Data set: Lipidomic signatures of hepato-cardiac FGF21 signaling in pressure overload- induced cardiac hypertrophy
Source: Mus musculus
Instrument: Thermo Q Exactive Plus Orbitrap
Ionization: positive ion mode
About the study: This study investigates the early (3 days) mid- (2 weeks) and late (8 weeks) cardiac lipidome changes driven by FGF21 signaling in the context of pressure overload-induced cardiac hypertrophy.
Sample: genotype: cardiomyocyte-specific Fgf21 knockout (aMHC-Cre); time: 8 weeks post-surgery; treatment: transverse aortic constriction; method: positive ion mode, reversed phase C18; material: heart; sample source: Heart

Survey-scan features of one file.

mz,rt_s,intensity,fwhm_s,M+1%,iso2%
861.671,686,9.0e5,15,-,-
768.553,686,8.0e5,15,-,-
307.213,686,4.4e5,30,-,-
300.207,688,5.6e5,183,-,-
267.229,689,4.3e5,11,-,-
202.180,689,4.2e5,50,-,-
159.113,691,6.0e5,106,-,-
238.203,693,9.8e5,88,-,-
283.238,693,4.7e5,39,-,-
236.140,693,4.3e5,17,-,-
211.156,693,3.9e5,17,-,-
154.142,695,5.9e5,282,-,-
304.238,695,5.4e5,174,-,-
152.127,695,5.0e5,88,-,-
186.128,695,4.8e5,60,-,-
242.150,695,4.1e5,50,-,-
212.148,697,5.3e5,153,-,-
193.097,697,4.3e5,36,-,-
231.161,697,4.2e5,17,-,-
157.097,697,4.2e5,24,-,-
239.158,699,4.7e5,24,-,-
796.587,701,7.9e5,11,-,-
573.442,701,4.9e5,15,-,-
181.145,701,4.8e5,60,-,-
245.176,701,4.2e5,30,-,-
319.261,703,4.2e5,20,-,-
228.135,704,4.6e5,9,-,-
197.185,704,4.3e5,11,-,-
795.637,706,6.8e5,13,-,-
184.074,706,6.2e5,9,-,-
245.194,706,4.7e5,22,-,-
224.187,706,4.4e5,86,-,-
188.165,706,3.8e5,17,-,-
831.697,708,4.6e5,8,-,-
880.623,708,4.3e5,13,-,-
223.155,710,5.2e5,90,-,-
162.103,716,4.8e5,58,-,-
272.197,716,3.6e5,15,-,-
261.243,719,5.3e5,234,-,-
280.238,721,4.6e5,30,-,-
244.202,723,6.7e5,258,-,-
213.124,723,5.6e5,140,-,-
293.186,723,5.2e5,41,-,-
304.202,723,5.2e5,28,-,-
307.202,723,5.1e5,22,-,-
268.238,723,5.0e5,76,-,-
264.182,723,4.1e5,28,-,-
187.108,723,4.1e5,13,-,-
295.261,723,3.9e5,19,-,-
272.212,725,4.4e5,26,-,-
285.335,732,5.0e5,73,-,-
543.384,732,4.3e5,32,-,-
265.210,736,5.2e5,99,-,-
705.520,736,4.8e5,13,-,-
279.182,736,4.6e5,52,-,-
880.622,736,4.4e5,15,-,-
919.692,738,6.2e5,9,-,-
749.546,738,4.9e5,26,-,-
661.494,738,4.3e5,28,-,-
230.186,742,4.9e5,106,-,-
254.150,742,4.8e5,86,-,-
617.468,742,3.9e5,24,-,-
255.182,744,6.2e5,257,-,-
272.212,744,3.8e5,11,-,-
201.124,745,9.5e5,147,-,-
310.224,747,4.5e5,13,-,-
193.161,747,4.0e5,15,-,-
183.157,751,5.0e5,136,-,-
241.166,751,4.9e5,30,-,-
236.187,753,9.2e5,87,-,-
222.168,753,7.6e5,30,-,-
748.623,753,5.9e5,21,-,-
239.158,753,5.0e5,37,-,-
151.112,753,4.2e5,19,-,-
317.234,758,4.8e5,80,-,-
275.176,758,4.8e5,35,-,-
181.145,758,4.3e5,21,-,-
310.213,758,4.1e5,28,-,-
202.180,758,4.1e5,19,-,-
307.249,760,5.9e5,164,-,-
265.210,762,4.6e5,24,-,-
180.158,764,4.5e5,15,-,-
686.573,766,6.7e5,9,-,-
245.176,766,4.5e5,19,-,-
704.560,768,9.4e5,17,-,-
253.239,768,6.3e5,221,-,-
197.202,768,6.0e5,210,-,-
187.108,768,5.0e5,11,-,-
236.140,768,4.6e5,58,-,-
236.195,768,4.1e5,28,-,-
242.206,770,7.3e5,258,-,-
170.129,770,4.7e5,17,-,-
236.212,770,4.6e5,32,-,-
313.212,770,4.5e5,11,-,-
254.150,770,4.5e5,15,-,-
340.394,770,4.4e5,9,-,-
224.187,771,4.9e5,41,-,-
157.097,771,4.3e5,34,-,-
223.156,773,5.1e5,32,-,-
211.156,773,4.3e5,19,-,-
